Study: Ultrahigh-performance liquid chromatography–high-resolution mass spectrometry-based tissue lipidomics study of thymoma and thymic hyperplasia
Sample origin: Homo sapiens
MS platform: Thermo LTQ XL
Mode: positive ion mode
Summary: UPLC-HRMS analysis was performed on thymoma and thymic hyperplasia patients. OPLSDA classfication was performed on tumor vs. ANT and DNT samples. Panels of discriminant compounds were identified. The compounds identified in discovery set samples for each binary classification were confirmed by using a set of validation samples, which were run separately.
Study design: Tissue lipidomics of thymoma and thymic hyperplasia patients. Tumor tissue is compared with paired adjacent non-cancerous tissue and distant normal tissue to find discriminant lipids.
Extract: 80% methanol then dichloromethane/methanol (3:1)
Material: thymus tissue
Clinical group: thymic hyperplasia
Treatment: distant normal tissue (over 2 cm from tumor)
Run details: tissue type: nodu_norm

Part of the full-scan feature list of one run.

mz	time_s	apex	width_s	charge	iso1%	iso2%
906.773	919	3.5e4	10	1	66	-
862.746	919	1.0e4	43	-	-	-
724.642	919	1.0e4	8	1	53	-
902.742	919	9.8e3	8	-	-	-
696.610	919	5.7e3	11	1	56	-
964.793	919	5.2e3	22	-	-	-
832.702	919	3.9e3	10	-	-	-
909.711	919	3.8e3	12	-	-	-
904.758	920	4.7e4	9	1	56	-
856.712	920	2.3e4	12	1	45	18
760.642	920	1.4e4	34	-	-	-
715.584	920	1.0e4	26	1	44	-
1020.878	920	8.9e3	13	-	-	-
103.645	920	5.7e3	9	-	-	-
960.820	921	5.3e4	10	1	47	-
596.595	921	2.9e4	25	-	-	-
880.711	921	1.2e4	7	1	46	-
928.756	921	1.1e4	6	-	-	-
668.652	921	6.1e3	23	-	-	-
880.758	921	5.1e3	17	1	55	-
958.804	922	5.1e4	12	1	64	-
636.627	922	4.4e4	6	1	36	-
930.773	922	4.1e4	10	1	52	6
681.684	922	8.9e3	6	1	41	-
804.682	922	8.4e3	8	1	59	-
860.730	922	6.5e3	19	-	-	-
732.828	922	5.1e3	9	1	67	-
986.834	922	4.7e3	31	1	63	-
648.662	922	3.8e3	6	-	-	-
101.868	924	1.0e4	8	-	-	-
893.718	924	5.8e3	14	-	-	-
984.820	924	5.7e3	22	1	73	-
919.733	924	5.1e3	12	1	65	-
722.627	924	4.2e3	12	-	-	-
238.094	925	1.0e4	126	-	-	-
647.555	925	1.0e4	10	1	34	-
882.729	925	8.0e3	7	1	45	-
104.758	925	7.9e3	7	-	-	-
1021.879	925	5.8e3	13	-	-	-
103.111	926	7.6e4	69	-	-	-
101.644	926	7.5e3	9	-	-	-
668.616	926	6.6e3	13	1	43	-
761.645	926	6.2e3	31	-	-	-
695.537	926	4.5e3	8	-	-	-
374.362	926	4.3e3	30	-	-	-
670.633	927	7.2e4	10	1	35	6
913.765	927	1.8e4	15	-	-	-
437.344	927	1.5e4	116	-	-	-
117.138	927	1.4e4	89	-	-	-
143.154	927	9.1e3	29	-	-	-
774.657	927	6.0e3	25	-	-	-
602.584	927	5.8e3	11	-	-	-
684.611	928	2.9e4	20	1	40	-
713.646	928	1.4e4	10	1	23	-
628.600	928	7.0e3	13	1	47	-
836.731	928	5.8e3	59	-	-	-
853.724	928	3.9e3	15	-	-	-
186.148	928	3.8e3	40	-	-	-
711.630	929	5.2e3	20	-	-	-
304.299	929	3.8e3	51	-	-	-
196.809	930	8.6e3	7	-	-	-
608.632	930	6.5e3	6	1	42	-
294.981	930	4.5e3	46	-	-	-
940.794	931	7.3e4	14	1	54	-
679.706	931	4.8e4	6	1	49	8
886.747	931	3.8e4	14	1	55	-
738.658	931	2.0e4	15	-	-	-
874.321	931	1.9e4	7	1	67	60
968.824	931	1.0e4	28	1	62	-
863.750	931	8.1e3	38	-	-	-
846.692	931	7.1e3	7	1	54	-
912.763	932	3.0e4	14	-	-	-
872.707	932	9.7e3	8	1	53	-
764.674	933	2.7e4	10	1	48	-
1177.810	933	2.2e4	10	1	75	29
736.642	933	1.9e4	11	1	38	-
710.627	933	1.3e4	17	-	-	-
265.195	933	6.3e3	35	-	-	-
837.734	934	4.4e3	58	-	-	-
902.777	934	4.1e3	32	-	-	-
108.921	935	6.4e4	6	-	-	-
109.033	935	6.0e4	6	-	-	-
109.144	935	5.5e4	6	-	-	-
109.255	935	2.8e4	5	-	-	-
982.244	935	6.6e3	5	-	-	-
729.600	935	3.8e3	21	-	-	-
744.651	936	2.1e4	12	1	39	-
1032.287	936	5.5e3	6	1	70	-
1031.286	936	4.8e3	6	-	-	-
982.228	936	4.3e3	4	-	-	-
240.180	936	4.3e3	52	-	-	-
695.701	937	2.6e4	6	1	39	-
966.810	937	1.1e4	34	1	54	-
122.096	937	4.9e3	6	-	-	-
788.673	938	1.6e4	14	1	46	-
791.692	938	7.5e3	17	1	28	-
817.704	938	7.3e3	16	-	-	-
824.730	938	6.6e3	19	1	58	-
632.633	938	5.0e3	7	-	-	-
830.660	939	1.4e4	6	1	46	-
